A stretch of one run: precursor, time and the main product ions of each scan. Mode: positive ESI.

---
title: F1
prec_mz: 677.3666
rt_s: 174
peaks:
  89.056: 97
  113.056: 54
  125.057: 63
  133.081: 96
  151.036: 50
  163.073: 43
  177.112: 45
  201.121: 35
  221.135: 71
  230.111: 34
  233.130: 33
  272.154: 32
  323.190: 32
  335.187: 44
  337.107: 157
  337.199: 77
  338.105: 37
  365.137: 272
  365.195: 99
  366.139: 90
  367.211: 91
  387.656: 32
  419.221: 36
  504.273: 38
  513.561: 33
  533.934: 34
  541.715: 37
  569.323: 37
  660.369: 32
  666.362: 69
  666.868: 93
  667.374: 56
  674.351: 232
  674.853: 175
  675.365: 45
  677.363: 1000

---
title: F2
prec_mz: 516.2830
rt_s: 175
peaks:
  87.039: 14
  123.043: 10
  127.035: 9
  133.100: 13
  163.074: 10
  166.089: 31
  169.048: 10
  173.073: 9
  177.110: 9
  188.100: 19
  193.160: 13
  221.128: 14
  232.129: 32
  233.079: 13
  238.987: 10
  261.114: 12
  263.123: 10
  310.172: 17
  323.174: 9
  367.086: 12
  387.430: 9
  391.206: 10
  424.163: 9
  432.244: 9
  481.253: 9
  505.298: 29
  505.793: 18
  513.271: 91
  513.775: 48
  514.276: 20
  514.307: 14
  516.283: 1000

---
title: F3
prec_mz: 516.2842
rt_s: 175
peaks:
  89.057: 98
  133.085: 62
  134.092: 26
  135.110: 31
  146.039: 18
  151.111: 31
  166.090: 27
  175.097: 24
  179.068: 24
  193.158: 44
  199.138: 22
  205.077: 19
  209.153: 33
  211.168: 46
  232.128: 19
  233.080: 36
  254.147: 41
  261.129: 23
  263.026: 19
  283.030: 20
  283.168: 22
  305.098: 21
  305.135: 42
  305.177: 26
  306.135: 22
  307.110: 18
  307.150: 69
  349.128: 19
  373.111: 21
  486.124: 19
  505.297: 30
  513.269: 58
  513.334: 28
  513.775: 55
  514.266: 49
  516.284: 1000

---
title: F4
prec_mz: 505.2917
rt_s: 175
peaks:
  89.056: 162
  131.069: 84
  133.085: 429
  144.073: 116
  160.985: 87
  166.089: 135
  167.066: 80
  177.112: 193
  179.001: 167
  188.101: 121
  194.092: 79
  197.009: 99
  210.116: 193
  233.080: 145
  234.077: 82
  267.054: 297
  283.117: 60
  285.065: 458
  291.120: 85
  293.132: 162
  293.172: 60
  294.124: 63
  295.049: 1000
  295.148: 70
  296.053: 178
  297.072: 73
  299.057: 92
  299.170: 97
  311.081: 113
  311.128: 67
  313.060: 919
  314.066: 176
  315.067: 77
  394.131: 68
  459.137: 152
  503.216: 73

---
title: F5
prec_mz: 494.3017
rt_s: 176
peaks:
  89.055: 585
  123.040: 88
  133.081: 282
  146.091: 189
  151.037: 144
  155.099: 234
  160.990: 108
  175.098: 90
  177.111: 381
  178.994: 92
  197.011: 131
  209.081: 95
  221.137: 178
  223.046: 82
  233.079: 219
  249.042: 355
  257.117: 90
  267.053: 486
  281.134: 172
  282.135: 92
  283.078: 224
  283.149: 120
  283.171: 92
  285.021: 108
  285.064: 598
  286.058: 108
  287.010: 92
  301.099: 828
  303.029: 1000
  304.035: 256
  305.027: 387
  311.081: 176
  319.109: 247
  389.102: 84
  459.141: 598
  460.141: 125

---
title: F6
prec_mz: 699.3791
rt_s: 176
peaks:
  89.056: 118
  130.044: 61
  133.084: 288
  177.111: 65
  315.193: 58
  341.876: 60
  349.210: 56
  369.223: 56
  375.209: 104
  376.201: 58
  383.198: 61
  405.240: 68
  423.672: 88
  449.272: 55
  481.272: 58
  486.144: 86
  493.110: 76
  493.169: 268
  507.102: 66
  507.281: 58
  536.819: 61
  546.297: 56
  546.603: 61
  547.110: 81
  551.307: 61
  613.336: 55
  659.218: 61
  682.734: 63
  684.196: 56
  688.383: 109
  696.369: 123
  696.415: 78
  696.874: 113
  697.207: 68
  697.368: 176
  699.376: 1000

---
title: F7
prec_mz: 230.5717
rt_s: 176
peaks:
  100.985: 12
  105.030: 1000
  106.032: 77
  137.009: 15
  145.015: 100
  149.057: 205
  150.060: 125
  151.058: 18
  160.988: 160
  163.024: 114
  164.039: 11
  165.994: 22
  179.000: 291
  180.003: 21
  181.037: 77
  184.009: 22
  197.012: 358
  198.015: 31
  199.005: 12
  199.048: 22
  202.006: 16
  207.023: 12
  207.054: 235
  208.057: 28
  212.102: 18
  215.022: 277
  216.030: 20
  220.029: 14
  223.033: 17
  225.064: 158
  227.053: 13

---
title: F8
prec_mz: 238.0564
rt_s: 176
peaks:
  77.032: 40
  81.029: 35
  82.958: 52
  90.944: 77
  100.937: 48
  104.853: 39
  105.031: 1000
  127.079: 31
  149.057: 794
  149.988: 29
  150.059: 98
  150.973: 55
  151.061: 29
  160.987: 47
  179.105: 39
  181.119: 29
  182.973: 87
  183.980: 61
  184.126: 55
  195.968: 42
  197.003: 32
  200.982: 90
  204.184: 34
  204.967: 64
  207.104: 31
  210.993: 42
  211.102: 61
  211.965: 37
  212.986: 188
  213.979: 77
  220.990: 31
  226.988: 31

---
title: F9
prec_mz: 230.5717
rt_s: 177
peaks:
  105.030: 1000
  106.033: 113
  119.034: 19
  145.016: 98
  149.059: 291
  149.094: 26
  150.061: 79
  150.083: 17
  151.078: 16
  152.074: 14
  160.989: 104
  161.994: 16
  162.984: 25
  163.026: 161
  177.048: 20
  179.000: 289
  180.003: 21
  181.038: 91
  182.042: 25
  184.009: 22
  195.102: 28
  197.012: 315
  198.010: 44
  201.005: 16
  207.054: 258
  208.054: 20
  212.099: 19
  213.096: 15
  215.021: 488
  216.029: 35
  225.061: 101
  226.073: 21
  227.253: 16
  229.066: 14

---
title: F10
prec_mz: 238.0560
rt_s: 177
peaks:
  81.030: 71
  83.047: 43
  93.054: 49
  100.931: 31
  105.030: 1000
  106.029: 125
  109.095: 47
  135.076: 37
  139.957: 41
  143.104: 35
  149.059: 559
  150.002: 33
  152.972: 49
  155.979: 41
  159.079: 39
  161.095: 45
  163.073: 175
  176.985: 33
  182.971: 82
  190.040: 41
  193.904: 33
  194.937: 65
  194.974: 86
  195.111: 43
  196.963: 57
  211.080: 39
  211.108: 59
  212.103: 45
  212.981: 102
  218.069: 71
  218.964: 39
  220.975: 31
  221.120: 67
  222.115: 88
  223.117: 41
  230.104: 73

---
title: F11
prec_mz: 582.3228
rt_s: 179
peaks:
  89.055: 44
  124.078: 17
  133.084: 36
  144.076: 26
  155.094: 17
  188.101: 30
  207.102: 17
  232.138: 30
  237.126: 20
  254.142: 34
  263.127: 16
  266.016: 17
  267.158: 32
  274.017: 16
  285.025: 25
  323.076: 26
  335.121: 22
  343.186: 16
  351.174: 18
  351.208: 23
  365.141: 23
  366.037: 16
  409.248: 16
  421.152: 48
  422.151: 19
  427.141: 17
  453.077: 19
  487.062: 16
  516.287: 17
  558.015: 53
  572.324: 23
  579.303: 41
  579.344: 39
  579.821: 70
  580.340: 42
  582.322: 1000

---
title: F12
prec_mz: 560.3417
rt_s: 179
peaks:
  89.056: 504
  102.063: 184
  124.079: 153
  130.089: 89
  133.083: 1000
  139.108: 89
  144.073: 95
  155.096: 272
  156.078: 101
  177.111: 734
  186.124: 95
  199.125: 101
  221.137: 370
  233.076: 220
  239.147: 184
  243.142: 205
  247.059: 177
  264.153: 92
  265.165: 162
  266.147: 181
  279.206: 107
  337.106: 266
  338.096: 116
  351.177: 153
  351.218: 159
  352.184: 162
  356.105: 92
  361.035: 98
  379.141: 125
  403.169: 95
  408.380: 132
  440.770: 101
  452.329: 95
  458.135: 107
  557.803: 205
  558.241: 193

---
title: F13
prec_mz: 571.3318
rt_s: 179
peaks:
  87.039: 154
  89.055: 393
  124.082: 106
  133.085: 505
  134.078: 160
  143.108: 109
  144.076: 212
  166.089: 365
  177.111: 413
  178.117: 154
  184.068: 246
  199.156: 154
  230.063: 119
  232.124: 201
  233.081: 232
  243.134: 140
  254.135: 252
  267.054: 154
  277.111: 126
  285.078: 171
  291.184: 99
  343.194: 109
  347.067: 116
  359.146: 201
  361.163: 177
  365.137: 1000
  383.196: 106
  400.040: 130
  414.174: 113
  448.109: 113
  458.754: 99
  547.285: 167
  568.315: 232
  569.276: 126
  569.342: 147
  571.331: 130

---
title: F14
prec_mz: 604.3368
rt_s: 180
peaks:
  89.056: 35
  133.083: 19
  141.081: 13
  177.105: 26
  188.104: 35
  210.113: 14
  221.035: 11
  225.073: 10
  232.126: 15
  253.058: 10
  254.143: 17
  261.116: 18
  277.194: 12
  281.149: 14
  289.140: 10
  298.184: 10
  305.183: 12
  320.187: 13
  334.185: 11
  337.090: 18
  351.165: 11
  351.206: 11
  365.132: 17
  369.070: 11
  377.199: 11
  405.042: 10
  434.962: 13
  445.192: 14
  548.911: 11
  570.037: 11
  593.348: 22
  593.847: 58
  601.323: 113
  601.854: 89
  602.356: 33
  604.335: 1000

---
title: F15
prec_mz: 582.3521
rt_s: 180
peaks:
  89.056: 545
  102.062: 219
  124.077: 190
  133.084: 1000
  155.099: 336
  166.084: 141
  168.107: 139
  177.110: 309
  178.114: 129
  186.142: 83
  199.125: 314
  221.139: 470
  233.080: 83
  243.153: 148
  265.141: 95
  267.153: 197
  275.100: 119
  276.161: 119
  293.131: 80
  296.203: 78
  306.151: 112
  307.189: 95
  309.045: 134
  317.109: 83
  317.143: 80
  319.073: 80
  322.206: 80
  337.109: 141
  353.214: 105
  405.703: 88
  489.058: 83
  489.343: 100
  504.289: 85
  523.272: 90
  579.319: 292
  579.848: 105

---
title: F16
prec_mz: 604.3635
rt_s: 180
peaks:
  89.056: 761
  124.078: 115
  133.083: 1000
  134.088: 220
  144.071: 120
  155.097: 196
  159.097: 80
  166.092: 78
  177.111: 927
  199.125: 343
  210.118: 139
  221.137: 457
  222.143: 115
  232.126: 76
  233.077: 89
  237.140: 74
  243.153: 219
  254.147: 85
  265.164: 276
  287.175: 104
  309.178: 96
  312.243: 78
  351.179: 106
  353.203: 72
  365.141: 141
  377.237: 85
  429.126: 87
  436.523: 78
  448.263: 78
  451.277: 113
  550.626: 89
  593.344: 111
  593.845: 139
  601.861: 422
  602.316: 135
  602.362: 246

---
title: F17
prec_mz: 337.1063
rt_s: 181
peaks:
  107.083: 9
  123.073: 12
  125.959: 13
  128.117: 11
  145.018: 15
  155.111: 13
  163.058: 15
  163.107: 12
  164.090: 20
  165.088: 13
  198.118: 10
  199.122: 10
  202.104: 10
  211.058: 12
  213.109: 13
  230.067: 12
  241.076: 10
  249.167: 9
  251.087: 11
  255.158: 14
  261.076: 9
  272.182: 10
  277.103: 9
  280.005: 12
  282.154: 10
  290.168: 10
  292.113: 13
  293.089: 13
  293.179: 12
  294.195: 15
  312.085: 9
  318.128: 13
  319.172: 12
  321.144: 17
  335.182: 259
  337.106: 1000

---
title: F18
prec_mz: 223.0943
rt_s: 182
peaks:
  101.001: 49
  109.080: 80
  133.100: 71
  150.086: 60
  155.102: 49
  166.072: 66
  177.109: 49
  179.096: 86
  183.022: 69
  188.121: 77
  193.106: 66
  202.958: 57
  204.086: 63
  206.124: 71
  207.149: 109
  216.097: 83
  223.093: 1000

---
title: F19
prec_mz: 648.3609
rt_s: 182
peaks:
  89.052: 28
  97.060: 19
  123.074: 20
  133.084: 45
  136.067: 18
  165.087: 17
  166.096: 56
  177.110: 18
  196.990: 18
  232.133: 22
  254.152: 19
  277.097: 34
  283.167: 20
  320.214: 23
  324.692: 17
  335.181: 21
  336.189: 22
  337.103: 268
  338.103: 58
  395.203: 21
  409.182: 16
  440.944: 19
  463.511: 16
  516.293: 20
  532.849: 16
  567.328: 25
  590.666: 21
  593.630: 23
  595.836: 16
  637.362: 20
  637.873: 49
  645.344: 54
  645.867: 54
  645.898: 43
  646.387: 42
  648.363: 1000

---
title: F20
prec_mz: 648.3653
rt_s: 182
peaks:
  80.049: 46
  87.042: 49
  89.055: 160
  90.059: 61
  99.042: 53
  102.064: 122
  107.076: 54
  113.057: 51
  117.091: 56
  133.085: 184
  144.075: 90
  161.065: 49
  166.100: 46
  177.111: 262
  178.111: 54
  193.087: 63
  199.128: 109
  221.136: 143
  243.138: 59
  265.156: 59
  277.110: 70
  327.130: 45
  333.150: 58
  335.190: 69
  337.106: 644
  338.109: 50
  345.938: 41
  347.864: 53
  364.217: 45
  407.215: 63
  443.215: 58
  458.120: 43
  480.785: 41
  618.667: 45
  645.868: 98
  648.364: 1000

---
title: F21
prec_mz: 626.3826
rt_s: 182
peaks:
  87.046: 17
  133.084: 48
  137.016: 15
  155.090: 15
  177.110: 41
  178.111: 17
  181.056: 21
  203.030: 16
  227.924: 15
  245.935: 15
  258.142: 15
  268.927: 17
  280.155: 15
  287.951: 22
  289.943: 15
  333.937: 17
  365.177: 17
  369.216: 16
  385.141: 15
  394.968: 20
  401.760: 17
  433.156: 20
  443.192: 15
  445.250: 17
  478.999: 31
  540.019: 19
  541.015: 54
  550.245: 15
  559.006: 32
  605.266: 16
  622.029: 54
  623.033: 1000
  623.343: 33
  623.874: 17
  624.034: 278
  624.377: 51

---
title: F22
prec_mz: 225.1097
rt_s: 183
peaks:
  80.054: 78
  99.005: 61
  99.074: 112
  108.054: 75
  121.024: 68
  122.053: 71
  125.087: 54
  127.109: 88
  131.086: 95
  144.058: 102
  151.112: 153
  151.154: 102
  152.038: 61
  154.092: 82
  160.116: 82
  167.102: 153
  176.996: 78
  178.949: 68
  183.124: 61
  184.950: 71
  184.969: 99
  186.072: 116
  186.091: 112
  195.101: 112
  197.011: 88
  203.065: 116
  205.126: 92
  208.137: 109
  209.152: 156
  223.032: 82
  225.113: 1000

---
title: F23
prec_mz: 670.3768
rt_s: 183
peaks:
  80.048: 72
  89.056: 160
  133.082: 219
  146.094: 127
  155.098: 76
  177.111: 349
  179.109: 52
  185.115: 64
  188.101: 81
  199.124: 128
  201.125: 49
  221.139: 139
  232.128: 76
  241.068: 49
  247.096: 49
  265.164: 104
  287.693: 52
  298.181: 50
  316.107: 61
  331.145: 84
  355.140: 50
  364.147: 49
  365.972: 50
  373.028: 52
  393.181: 58
  401.249: 53
  412.105: 50
  413.253: 90
  500.900: 75
  659.414: 57
  659.900: 87
  667.366: 115
  667.852: 57
  667.896: 92
  668.378: 101
  670.372: 1000

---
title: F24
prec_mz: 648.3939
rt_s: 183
peaks:
  118.091: 41
  124.081: 48
  133.084: 145
  137.091: 42
  147.075: 53
  153.091: 48
  177.112: 195
  185.135: 42
  191.070: 47
  215.142: 47
  219.137: 66
  220.131: 53
  221.073: 44
  221.140: 47
  223.062: 44
  237.076: 45
  265.153: 47
  277.176: 45
  283.158: 66
  289.037: 51
  307.200: 57
  309.165: 57
  337.105: 1000
  355.188: 45
  365.145: 53
  365.168: 47
  381.225: 60
  404.752: 42
  420.123: 48
  439.980: 73
  462.290: 42
  463.915: 50
  482.015: 60
  491.282: 50
  645.193: 51
  645.884: 42

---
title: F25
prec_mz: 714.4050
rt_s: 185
peaks:
  81.031: 133
  83.045: 86
  89.055: 199
  119.082: 69
  129.064: 59
  133.083: 137
  141.069: 68
  166.087: 86
  167.106: 65
  177.106: 169
  205.123: 57
  210.107: 60
  219.124: 68
  247.141: 122
  259.153: 56
  289.146: 57
  310.168: 72
  365.152: 54
  384.808: 62
  385.157: 53
  391.257: 68
  393.195: 54
  478.285: 60
  513.101: 53
  527.972: 53
  546.314: 68
  601.368: 56
  602.350: 69
  602.867: 77
  615.399: 80
  625.288: 53
  687.773: 66
  711.384: 137
  711.930: 241
  712.429: 258
  714.400: 1000

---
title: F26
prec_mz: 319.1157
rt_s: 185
peaks:
  105.026: 26
  131.014: 28
  137.098: 21
  140.060: 24
  149.024: 25
  158.051: 26
  166.092: 24
  171.027: 38
  174.141: 41
  183.103: 81
  184.107: 35
  189.043: 29
  189.093: 24
  189.975: 25
  193.160: 33
  207.099: 22
  211.101: 33
  212.125: 41
  219.093: 24
  230.060: 42
  233.125: 25
  238.106: 37
  246.987: 25
  249.053: 42
  261.107: 29
  263.117: 31
  263.163: 31
  265.178: 25
  269.137: 28
  276.968: 42
  279.036: 34
  281.130: 35
  282.166: 31
  310.119: 30
  317.134: 45
  319.116: 1000

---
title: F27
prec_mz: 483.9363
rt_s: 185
peaks:
  89.057: 342
  124.076: 288
  133.084: 1000
  135.069: 103
  155.099: 114
  163.074: 178
  166.090: 260
  168.107: 103
  177.111: 356
  180.069: 121
  184.062: 103
  188.099: 274
  213.793: 128
  219.117: 167
  224.005: 125
  233.075: 110
  234.086: 110
  243.103: 110
  243.152: 221
  277.143: 139
  279.150: 146
  279.819: 107
  283.171: 128
  289.114: 114
  313.096: 107
  346.101: 114
  380.074: 103
  385.170: 157
  437.230: 178
  464.168: 107
  481.212: 260
  481.266: 192
  481.923: 366
  482.249: 491
  483.930: 975

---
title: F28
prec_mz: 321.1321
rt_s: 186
peaks:
  108.049: 22
  109.953: 22
  125.090: 28
  145.014: 28
  161.058: 32
  171.099: 30
  177.081: 34
  179.086: 31
  181.082: 23
  187.076: 23
  196.094: 27
  197.009: 24
  199.100: 22
  203.040: 22
  221.159: 23
  223.063: 27
  227.134: 25
  229.074: 30
  230.092: 25
  237.112: 32
  247.093: 23
  259.168: 26
  267.065: 24
  277.100: 35
  277.169: 24
  290.096: 42
  301.057: 40
  303.125: 23
  310.148: 25
  313.016: 24
  315.050: 30
  319.021: 28
  319.115: 278
  319.163: 65
  319.193: 24
  321.132: 1000

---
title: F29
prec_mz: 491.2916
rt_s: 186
peaks:
  80.050: 205
  87.039: 171
  89.055: 896
  102.064: 470
  118.089: 74
  121.077: 74
  124.077: 705
  133.083: 1000
  146.096: 274
  155.096: 594
  164.101: 76
  166.091: 171
  168.106: 161
  174.069: 78
  175.083: 65
  177.111: 654
  199.127: 108
  202.126: 85
  221.137: 113
  232.133: 228
  233.083: 154
  249.143: 104
  279.164: 134
  285.065: 97
  306.143: 65
  309.182: 67
  336.025: 81
  337.162: 78
  347.030: 71
  351.235: 104
  387.151: 65
  416.256: 78
  425.508: 69
  471.048: 71
  489.238: 120
  489.454: 90

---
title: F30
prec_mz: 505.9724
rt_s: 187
peaks:
  80.050: 116
  87.040: 48
  89.056: 554
  90.060: 64
  102.064: 243
  111.072: 52
  124.078: 425
  133.084: 1000
  134.085: 51
  143.064: 73
  144.076: 150
  146.092: 91
  155.097: 540
  161.119: 47
  164.106: 86
  165.087: 64
  166.082: 60
  174.064: 78
  177.111: 519
  188.095: 95
  190.099: 43
  197.071: 50
  199.128: 60
  206.771: 51
  221.138: 196
  232.128: 47
  239.149: 46
  240.043: 43
  265.163: 55
  281.130: 47
  309.164: 44
  337.101: 64
  350.128: 68
  407.189: 44
  478.070: 48
  503.264: 88

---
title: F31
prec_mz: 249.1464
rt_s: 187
peaks:
  95.010: 27
  151.038: 24
  163.038: 28
  165.125: 24
  174.997: 26
  183.078: 23
  189.092: 28
  204.958: 26
  218.875: 31
  220.094: 42
  249.146: 1000

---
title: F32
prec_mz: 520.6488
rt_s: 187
peaks:
  80.050: 161
  87.038: 106
  89.055: 462
  90.060: 72
  102.065: 373
  111.071: 41
  117.088: 48
  124.079: 227
  132.078: 33
  133.083: 1000
  134.085: 97
  142.089: 33
  144.072: 36
  146.091: 305
  155.097: 396
  164.103: 40
  166.088: 148
  168.103: 83
  177.112: 482
  178.114: 54
  188.097: 44
  199.126: 262
  210.113: 41
  221.143: 94
  227.111: 46
  232.128: 64
  233.076: 58
  243.152: 66
  254.140: 33
  263.147: 33
  283.175: 37
  292.194: 31
  371.223: 32
  415.249: 35
  474.578: 49
  485.308: 33

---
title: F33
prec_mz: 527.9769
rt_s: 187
peaks:
  80.051: 265
  87.039: 230
  89.054: 941
  102.065: 204
  124.078: 437
  131.064: 146
  133.084: 1000
  134.083: 201
  144.078: 275
  146.094: 201
  155.099: 172
  166.089: 560
  177.110: 485
  188.104: 631
  199.125: 333
  207.787: 214
  210.116: 440
  214.123: 269
  232.137: 159
  243.150: 159
  277.053: 123
  295.852: 123
  320.075: 120
  349.196: 175
  358.890: 129
  379.383: 117
  381.208: 120
  393.200: 123
  397.164: 117
  406.262: 120
  487.247: 110
  524.423: 133
  525.233: 110
  525.299: 304
  525.949: 239
  526.289: 463

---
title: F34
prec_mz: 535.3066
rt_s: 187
peaks:
  89.055: 659
  102.065: 143
  124.077: 341
  131.068: 115
  133.083: 1000
  144.074: 492
  146.090: 96
  146.120: 96
  155.098: 228
  164.102: 170
  166.090: 624
  168.109: 118
  177.110: 613
  183.096: 102
  191.769: 195
  195.143: 96
  199.125: 223
  210.116: 143
  221.139: 382
  232.128: 239
  233.078: 146
  235.792: 184
  253.123: 93
  254.144: 110
  265.144: 146
  273.150: 99
  283.170: 107
  288.167: 99
  327.201: 132
  331.174: 137
  335.170: 99
  520.260: 110
  525.283: 135
  532.934: 102
  533.291: 223
  535.304: 176

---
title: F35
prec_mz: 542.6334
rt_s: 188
peaks:
  87.037: 77
  89.056: 374
  124.078: 175
  133.083: 750
  134.087: 60
  144.081: 214
  146.091: 82
  155.098: 163
  166.087: 322
  168.104: 142
  175.095: 88
  177.108: 224
  188.106: 245
  210.117: 69
  211.120: 96
  221.139: 113
  232.125: 80
  233.076: 109
  254.138: 83
  279.818: 67
  305.129: 80
  327.201: 60
  331.152: 88
  337.104: 340
  342.194: 116
  349.160: 67
  384.974: 65
  393.210: 64
  453.066: 60
  521.312: 65
  525.294: 170
  539.359: 74
  540.274: 87
  540.624: 544
  540.964: 320
  542.636: 1000

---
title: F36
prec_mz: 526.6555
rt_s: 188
peaks:
  80.049: 239
  81.065: 145
  87.038: 210
  89.056: 1000
  102.063: 268
  105.034: 123
  108.079: 120
  124.078: 283
  133.084: 837
  144.071: 181
  146.094: 225
  153.080: 181
  155.101: 159
  166.091: 467
  177.111: 953
  188.103: 460
  193.119: 127
  199.125: 330
  210.115: 333
  217.084: 123
  221.140: 395
  232.132: 152
  265.158: 181
  283.177: 138
  299.167: 177
  337.102: 163
  337.202: 120
  349.272: 120
  391.235: 134
  401.200: 149
  437.230: 123
  499.432: 130
  505.970: 127
  524.337: 217

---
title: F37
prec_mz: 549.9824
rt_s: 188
peaks:
  80.050: 95
  85.059: 51
  87.040: 83
  89.055: 442
  102.064: 148
  117.087: 66
  124.079: 230
  131.068: 47
  133.084: 1000
  144.079: 63
  146.092: 265
  155.098: 149
  166.087: 97
  177.112: 503
  188.103: 168
  199.124: 274
  201.117: 48
  210.114: 74
  219.117: 63
  221.126: 79
  221.143: 92
  223.133: 58
  232.126: 95
  233.079: 169
  259.066: 48
  279.823: 46
  306.141: 46
  309.195: 62
  323.188: 48
  337.105: 957
  338.110: 175
  392.986: 53
  475.272: 48
  483.755: 47

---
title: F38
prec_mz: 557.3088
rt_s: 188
peaks:
  80.050: 214
  89.055: 782
  90.059: 170
  102.063: 113
  123.076: 129
  124.079: 273
  133.083: 923
  144.077: 288
  146.093: 159
  155.100: 448
  166.088: 384
  175.104: 120
  177.109: 458
  178.118: 144
  188.103: 323
  199.127: 249
  207.786: 103
  210.116: 384
  221.139: 157
  232.128: 275
  233.149: 96
  235.793: 107
  243.156: 138
  254.150: 105
  258.142: 98
  265.160: 111
  276.160: 151
  287.158: 159
  335.186: 96
  349.200: 157
  393.213: 151
  397.241: 131
  554.298: 109
  555.297: 334
  555.637: 162
  557.309: 1000

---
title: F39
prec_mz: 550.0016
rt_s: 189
peaks:
  80.054: 73
  87.043: 89
  89.056: 532
  90.069: 38
  102.065: 169
  124.078: 343
  133.084: 735
  134.088: 83
  142.089: 43
  144.077: 76
  146.092: 174
  155.097: 215
  157.096: 39
  168.103: 62
  175.097: 68
  177.111: 387
  188.101: 66
  190.115: 58
  194.101: 37
  197.115: 39
  199.122: 228
  210.117: 61
  219.105: 54
  221.136: 131
  233.080: 269
  243.145: 36
  247.096: 36
  265.165: 49
  285.058: 53
  337.105: 1000
  338.110: 407
  339.114: 159
  353.215: 41
  438.985: 40
  483.705: 45

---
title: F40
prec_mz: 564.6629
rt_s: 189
peaks:
  80.048: 105
  87.041: 62
  89.055: 637
  90.060: 49
  102.065: 218
  117.086: 114
  124.078: 375
  131.070: 69
  133.084: 1000
  134.090: 51
  144.074: 48
  146.092: 256
  155.098: 330
  164.103: 61
  166.086: 70
  168.104: 115
  175.103: 42
  177.112: 732
  186.118: 63
  199.128: 127
  210.119: 55
  221.140: 284
  232.132: 102
  233.782: 39
  235.802: 43
  243.152: 149
  249.113: 87
  249.149: 82
  265.168: 83
  276.159: 48
  298.166: 70
  335.201: 50
  337.105: 308
  338.108: 143
  441.286: 45
  562.300: 43

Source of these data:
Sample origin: Homo sapiens
Acquired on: maXis
Study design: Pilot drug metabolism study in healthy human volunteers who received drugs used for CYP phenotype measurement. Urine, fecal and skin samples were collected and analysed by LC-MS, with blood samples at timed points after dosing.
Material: skin
Clinical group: healthy
Project: DrugMetabolism
Tags: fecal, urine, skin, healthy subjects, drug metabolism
